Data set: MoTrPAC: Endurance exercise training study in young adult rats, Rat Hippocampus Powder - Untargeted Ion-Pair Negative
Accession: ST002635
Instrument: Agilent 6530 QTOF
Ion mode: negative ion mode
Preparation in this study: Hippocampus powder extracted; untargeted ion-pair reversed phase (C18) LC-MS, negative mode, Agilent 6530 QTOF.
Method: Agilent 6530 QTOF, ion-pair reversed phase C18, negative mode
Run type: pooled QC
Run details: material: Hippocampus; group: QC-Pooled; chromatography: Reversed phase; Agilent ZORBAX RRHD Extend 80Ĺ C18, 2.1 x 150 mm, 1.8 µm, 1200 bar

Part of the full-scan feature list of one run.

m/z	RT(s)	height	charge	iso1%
493.110	143	2.2e3	-	-
136.107	143	2.1e3	-	-
110.025	143	1.9e3	-	-
594.230	143	1.5e3	-	-
441.259	143	1.5e3	-	-
512.227	143	1.2e3	-	-
432.070	143	1.2e3	-	-
867.329	143	1.2e3	-	-
575.205	143	1.2e3	-	-
218.110	143	1.1e3	-	-
784.296	143	1.1e3	-	-
549.217	144	3.3e3	1	39
447.173	144	2.9e3	-	-
487.090	144	2.8e3	-	-
726.287	144	2.7e3	-	-
130.088	144	2.3e3	-	-
430.077	144	2.2e3	-	-
677.344	144	2.2e3	-	-
530.285	144	2.1e3	-	-
561.254	144	1.9e3	-	-
441.153	144	1.8e3	-	-
714.330	144	1.7e3	-	-
401.157	144	1.6e3	-	-
718.255	144	1.4e3	-	-
646.182	144	1.3e3	-	-
683.272	144	1.3e3	-	-
576.158	144	1.2e3	-	-
676.234	144	1.1e3	-	-
662.186	145	1.6e3	-	-
643.174	145	1.4e3	-	-
689.138	145	1.3e3	-	-
653.203	145	1.3e3	-	-
821.282	145	1.2e3	-	-
631.221	146	2.9e3	-	-
529.177	146	2.3e3	-	-
649.193	146	2.2e3	1	44
436.095	146	2.1e3	-	-
625.201	146	2.0e3	-	-
523.157	146	1.9e3	-	-
472.124	146	1.9e3	-	-
484.161	146	1.9e3	-	-
543.050	146	1.8e3	-	-
518.098	146	1.7e3	-	-
707.110	146	1.6e3	-	-
512.079	146	1.5e3	-	-
342.988	146	1.5e3	-	-
111.020	146	1.5e3	-	-
665.161	146	1.4e3	-	-
536.057	146	1.3e3	-	-
547.148	146	1.3e3	-	-
629.150	146	1.3e3	-	-
669.169	146	1.2e3	-	-
776.209	146	1.2e3	-	-
545.046	146	1.1e3	-	-
423.082	146	1.1e3	-	-
458.103	146	1.1e3	-	-
782.225	146	1.1e3	-	-
478.143	147	3.3e3	-	-
359.003	147	3.2e3	-	-
360.999	147	2.4e3	-	-
509.112	147	2.2e3	-	-
540.044	147	1.8e3	-	-
100.934	147	1.4e3	-	-
572.100	147	1.4e3	-	-
347.047	147	1.4e3	-	-
605.158	147	1.3e3	-	-
212.090	147	1.3e3	-	-
582.129	147	1.3e3	-	-
388.052	147	1.1e3	-	-
423.033	148	2.2e3	-	-
99.926	148	2.2e3	-	-
325.065	148	2.2e3	-	-
554.127	148	2.1e3	-	-
117.929	148	1.9e3	-	-
576.109	148	1.6e3	-	-
546.046	148	1.4e3	-	-
452.084	148	1.4e3	-	-
465.149	148	1.2e3	-	-
569.091	148	1.1e3	-	-
540.100	148	1.0e3	-	-
401.052	149	2.1e3	-	-
134.047	149	2.0e3	-	-
560.147	149	2.0e3	-	-
132.924	149	1.6e3	-	-
500.130	149	1.2e3	-	-
616.079	149	1.2e3	-	-
407.067	149	1.1e3	-	-
516.990	149	1.1e3	-	-
441.006	150	2.2e3	-	-
416.016	150	1.6e3	-	-
552.057	150	1.5e3	-	-
376.099	151	1.4e3	-	-
505.035	152	1.9e3	-	-
463.010	152	1.6e3	-	-
540.966	152	1.1e3	-	-
634.061	152	1.1e3	-	-
554.057	152	1.1e3	-	-
556.970	153	1.7e3	-	-
720.975	153	1.3e3	-	-
523.007	153	1.2e3	-	-
628.043	153	1.2e3	-	-
538.992	154	1.6e3	-	-
141.017	155	1.6e3	-	-
545.010	155	1.5e3	-	-
1051.945	155	1.5e3	-	-
456.993	155	1.4e3	-	-
498.982	155	1.1e3	-	-
638.971	156	1.8e3	-	-
217.003	156	1.7e3	-	-
474.968	156	1.2e3	-	-
299.005	156	1.1e3	-	-
574.948	156	1.1e3	-	-
374.992	170	1.2e3	-	-
1038.933	171	1.7e3	-	-
580.983	173	1.1e3	-	-
129.061	177	1.4e3	-	-
586.997	180	1.2e3	-	-
505.001	182	1.0e3	-	-
422.997	183	1.1e3	-	-
474.970	183	1.0e3	-	-
216.854	187	2.1e3	-	-
598.956	188	1.5e3	-	-
217.003	189	1.8e3	-	-
516.955	192	1.2e3	-	-
392.965	194	1.0e3	-	-
102.976	195	1.4e3	-	-
638.971	196	1.1e3	-	-
234.976	196	1.0e3	-	-
480.984	197	1.2e3	-	-
440.967	197	1.1e3	-	-
201.958	200	1.0e3	-	-
529.924	202	1.3e3	-	-
134.895	205	1.6e3	-	-
234.974	205	1.2e3	-	-
633.125	212	2.1e3	-	-
507.067	212	2.0e3	-	-
349.075	212	1.6e3	-	-
1079.942	212	1.5e3	-	-
465.016	212	1.4e3	-	-
715.126	212	1.4e3	-	-
557.136	213	4.1e3	1	38
443.036	213	3.6e3	-	-
588.066	213	2.7e3	-	-
825.218	213	2.7e3	1	39
847.199	213	2.6e3	1	46
425.063	213	2.5e3	-	-
589.069	213	1.9e3	-	-
841.181	213	1.7e3	-	-
651.094	213	1.4e3	-	-
445.032	213	1.4e3	-	-
803.234	214	2.1e3	1	34
440.029	214	2.0e3	-	-
467.038	215	2.4e3	-	-
385.010	215	1.5e3	-	-
635.079	215	1.5e3	-	-
720.154	215	1.4e3	-	-
929.144	215	1.1e3	-	-
721.155	215	1.1e3	-	-
639.082	216	2.1e3	-	-
636.076	216	1.8e3	1	33
371.000	216	1.1e3	-	-
349.019	218	2.2e3	-	-
216.962	220	2.6e3	-	-
617.100	221	1.8e3	-	-
515.045	221	1.7e3	-	-
148.050	221	1.1e3	-	-
181.977	222	1.6e3	-	-
704.189	223	1.2e3	-	-
247.973	225	1.4e3	-	-
227.961	226	3.9e3	1	23
165.961	226	1.4e3	-	-
98.025	227	1.7e3	-	-
1067.047	227	1.5e3	1	43
478.098	227	1.2e3	-	-
100.934	229	3.9e3	-	-
346.012	229	1.6e3	-	-
243.977	231	1.7e3	-	-
315.081	232	3.1e3	-	-
133.924	232	1.2e3	-	-
693.029	232	1.1e3	-	-
678.063	235	1.3e3	-	-
353.029	237	1.6e3	-	-
516.049	237	1.1e3	-	-
718.016	237	1.1e3	-	-
696.037	238	1.2e3	-	-
500.081	238	1.0e3	-	-
429.137	241	1.6e3	-	-
700.044	241	1.3e3	-	-
216.855	243	1.3e3	-	-
158.939	247	4.5e3	-	-
415.122	251	1.3e3	-	-
698.211	252	1.5e3	-	-
232.957	255	2.5e3	1	28
601.071	255	1.2e3	-	-
101.933	255	1.2e3	-	-
100.934	256	3.7e3	-	-
636.966	256	1.1e3	-	-
805.984	257	3.9e3	-	-
622.001	257	2.1e3	-	-
1023.982	257	2.0e3	-	-
